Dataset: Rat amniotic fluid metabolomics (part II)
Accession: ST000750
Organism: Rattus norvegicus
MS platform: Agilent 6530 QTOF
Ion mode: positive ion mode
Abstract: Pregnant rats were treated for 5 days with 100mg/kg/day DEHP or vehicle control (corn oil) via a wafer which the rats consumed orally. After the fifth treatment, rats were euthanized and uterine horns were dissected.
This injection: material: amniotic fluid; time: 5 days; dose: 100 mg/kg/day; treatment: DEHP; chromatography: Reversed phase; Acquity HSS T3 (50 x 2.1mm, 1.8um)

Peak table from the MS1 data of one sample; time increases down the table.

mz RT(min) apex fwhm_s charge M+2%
529.290 22.12 2.8e3 4 - -
432.759 22.12 2.5e3 4 - -
465.338 22.12 2.3e3 2 - -
420.271 22.12 2.3e3 3 - -
578.275 22.12 2.0e3 3 - -
283.263 22.13 1.2e4 8 - -
649.450 22.13 8.5e3 5 1 -
580.309 22.13 7.1e3 3 1 -
276.635 22.13 4.1e3 4 - -
586.305 22.13 3.5e3 5 - -
487.325 22.13 3.3e3 4 - -
598.264 22.13 2.7e3 6 - -
396.212 22.13 2.6e3 9 - -
277.631 22.13 2.3e3 3 - -
399.229 22.13 2.2e3 3 - -
333.246 22.13 6.6e3 6 - -
309.624 22.13 5.9e3 3 2 -
515.313 22.13 5.1e3 2 - -
417.780 22.13 4.7e3 3 2 -
240.103 22.13 4.5e3 2 - -
297.150 22.13 4.4e3 4 - -
369.249 22.13 3.6e3 7 - -
275.636 22.13 3.3e3 4 - -
398.225 22.13 3.1e3 7 - -
693.474 22.13 2.8e3 4 - -
468.247 22.13 2.7e3 4 - -
298.148 22.13 2.1e3 3 - -
269.644 22.13 1.9e3 4 - -
463.303 22.14 9.7e3 4 1 -
246.624 22.14 7.4e3 3 - -
273.646 22.14 3.2e3 5 - -
190.626 22.14 2.3e3 9 - -
145.077 22.14 2.2e3 3 - -
275.134 22.14 2.0e3 3 - -
597.274 22.14 2.0e3 12 - -
454.294 22.15 9.7e3 3 1 -
325.239 22.15 7.8e3 4 - -
366.296 22.16 6.0e3 4 - -
508.336 22.16 5.8e3 5 - -
380.251 22.16 4.0e3 11 - -
284.266 22.16 2.5e3 9 - -
297.242 22.17 1.1e4 5 1 -
507.330 22.17 1.1e4 4 - -
307.241 22.17 7.8e3 3 - -
350.302 22.17 6.3e3 6 - -
294.178 22.17 3.9e3 3 - -
319.228 22.17 3.9e3 8 - -
383.255 22.17 2.2e3 6 - -
292.655 22.18 4.6e3 4 - -
546.363 22.18 4.2e3 4 - -
156.986 22.18 2.5e3 8 - -
386.399 22.18 2.3e3 4 - -
317.235 22.18 2.1e3 4 - -
300.238 22.18 2.0e3 5 - -
203.053 22.18 2.0e3 6 - -
345.234 22.18 1.9e3 7 - -
551.356 22.18 1.0e4 4 1 -
337.259 22.18 8.3e3 5 - -
97.970 22.18 5.4e3 210 - -
115.958 22.18 4.6e3 7 - -
385.284 22.18 4.0e3 4 - -
207.132 22.18 3.4e3 7 - -
133.931 22.18 2.6e3 16 - -
146.959 22.18 2.3e3 14 - -
251.047 22.18 2.2e3 2 - -
336.254 22.18 2.0e3 4 - -
335.255 22.19 6.1e3 8 - -
311.251 22.19 4.7e3 6 - -
185.994 22.19 3.7e3 4 - -
139.980 22.19 3.3e3 28 - -
293.217 22.19 2.7e3 5 - -
499.374 22.19 2.5e3 3 - -
595.383 22.20 9.6e3 4 - -
331.226 22.20 6.1e3 5 - -
295.214 22.20 2.3e3 3 - -
211.933 22.20 2.3e3 7 - -
112.987 22.20 2.2e3 7 - -
194.119 22.20 2.0e3 8 - -
639.408 22.21 9.0e3 4 1 13
206.632 22.21 6.7e3 7 - -
213.639 22.21 5.5e3 7 2 -
214.917 22.21 4.3e3 8 - -
143.028 22.21 2.5e3 4 - -
117.956 22.21 1.9e3 8 - -
381.243 22.22 6.7e3 3 - -
193.124 22.22 2.7e3 7 - -
291.228 22.22 2.6e3 6 - -
303.230 22.22 2.6e3 7 - -
181.621 22.22 2.1e3 7 - -
135.927 22.22 1.9e3 16 - -
92.474 22.22 1.9e3 7 - -
683.435 22.23 6.9e3 4 1 -
185.110 22.23 4.0e3 10 - -
375.250 22.23 3.2e3 3 - -
727.461 22.23 6.0e3 4 1 -
576.281 22.24 9.9e3 5 - -
417.776 22.24 4.2e3 5 - -
318.610 22.24 3.3e3 5 2 -
416.771 22.24 3.3e3 5 - -
571.350 22.24 3.2e3 2 - -
419.257 22.24 2.5e3 3 - -
521.635 22.25 1.1e4 3 3 -
296.147 22.25 8.9e3 4 - -
433.783 22.25 6.1e3 5 2 -
523.798 22.25 5.5e3 4 - -
771.482 22.25 5.1e3 4 - -
791.953 22.25 4.5e3 2 2 -
295.644 22.25 3.8e3 4 - -
602.269 22.25 3.6e3 2 - -
535.793 22.25 3.3e3 3 - -
799.966 22.25 3.2e3 2 2 -
517.809 22.25 2.8e3 2 - -
526.947 22.25 2.8e3 2 - -
531.797 22.25 2.6e3 3 - -
825.946 22.25 2.0e3 2 2 -
830.964 22.25 2.0e3 2 2 -
598.265 22.26 9.2e3 3 1 52
599.437 22.26 6.7e3 2 1 -
796.967 22.26 6.6e3 3 2 -
771.961 22.26 5.9e3 3 2 -
773.963 22.26 5.4e3 2 2 -
741.951 22.26 5.2e3 3 - -
536.295 22.26 5.2e3 3 - -
522.791 22.26 5.1e3 2 - -
772.959 22.26 4.9e3 3 - -
591.262 22.26 4.1e3 3 - -
280.172 22.26 4.0e3 3 - -
588.243 22.26 3.9e3 3 - -
441.286 22.26 3.6e3 6 - -
243.184 22.26 3.6e3 2 - -
544.785 22.26 3.5e3 4 - -
513.266 22.26 3.1e3 3 - -
403.764 22.26 3.1e3 3 2 -
543.772 22.26 3.1e3 3 - -
534.789 22.26 2.8e3 2 - -
560.287 22.26 2.8e3 2 - -
949.619 22.26 2.5e3 2 - -
596.266 22.26 2.5e3 5 - -
561.273 22.26 2.4e3 3 - -
610.367 22.26 2.4e3 2 - -
478.324 22.26 2.3e3 2 - -
503.777 22.26 2.2e3 2 - -
782.951 22.26 2.0e3 2 - -
557.288 22.27 7.5e3 3 2 -
296.633 22.27 6.0e3 5 - -
775.980 22.27 5.0e3 3 2 -
440.791 22.27 4.0e3 5 - -
537.302 22.27 3.5e3 3 2 -
590.245 22.27 3.3e3 3 - -
539.304 22.27 3.3e3 3 2 -
971.600 22.27 3.3e3 3 - -
987.571 22.27 2.7e3 3 - -
583.296 22.27 2.5e3 3 - -
507.618 22.27 2.5e3 2 - -
463.283 22.27 2.4e3 5 - -
530.307 22.27 2.3e3 4 - -
778.976 22.27 2.3e3 3 2 -
368.425 22.28 7.2e3 9 1 -
578.278 22.28 4.5e3 3 - -
577.284 22.28 4.1e3 4 - -
587.311 22.28 4.0e3 5 - -
485.295 22.28 2.1e3 6 - -
492.242 22.28 2.0e3 3 - -
480.309 22.28 9.8e3 3 - -
540.318 22.28 7.6e3 3 2 -
502.303 22.28 3.8e3 4 - -
606.308 22.28 2.4e3 3 - -
504.309 22.30 5.2e3 3 - -
271.632 22.30 4.5e3 3 - -
311.255 22.30 3.9e3 3 - -
293.657 22.30 2.1e3 3 - -
299.258 22.31 6.2e3 5 - -
184.112 22.31 3.3e3 4 2 -
355.248 22.31 2.0e3 5 - -
505.303 22.32 8.0e3 4 - -
411.286 22.32 5.7e3 3 - -
144.978 22.32 4.6e3 27 - -
365.269 22.32 3.9e3 2 1 -
336.321 22.32 3.8e3 5 - -
425.372 22.32 2.1e3 2 1 -
339.248 22.33 3.7e3 4 - -
570.355 22.33 1.0e4 3 1 -
592.337 22.33 6.7e3 4 1 -
393.307 22.33 6.5e3 3 - -
394.281 22.33 5.0e3 3 - -
414.431 22.33 4.1e3 3 1 -
269.243 22.33 3.7e3 3 - -
408.336 22.33 3.1e3 4 - -
211.933 22.33 2.3e3 5 - -
447.271 22.33 2.2e3 2 - -
368.261 22.33 2.0e3 5 - -
112.987 22.33 2.0e3 8 - -
313.639 22.33 2.0e3 2 - -
140.068 22.33 1.9e3 21 - -
311.252 22.34 4.9e3 4 1 -
185.110 22.34 4.6e3 12 - -
214.917 22.34 4.4e3 6 - -
259.205 22.34 3.7e3 3 - -
336.256 22.34 3.4e3 8 - -
491.290 22.34 2.3e3 4 - -
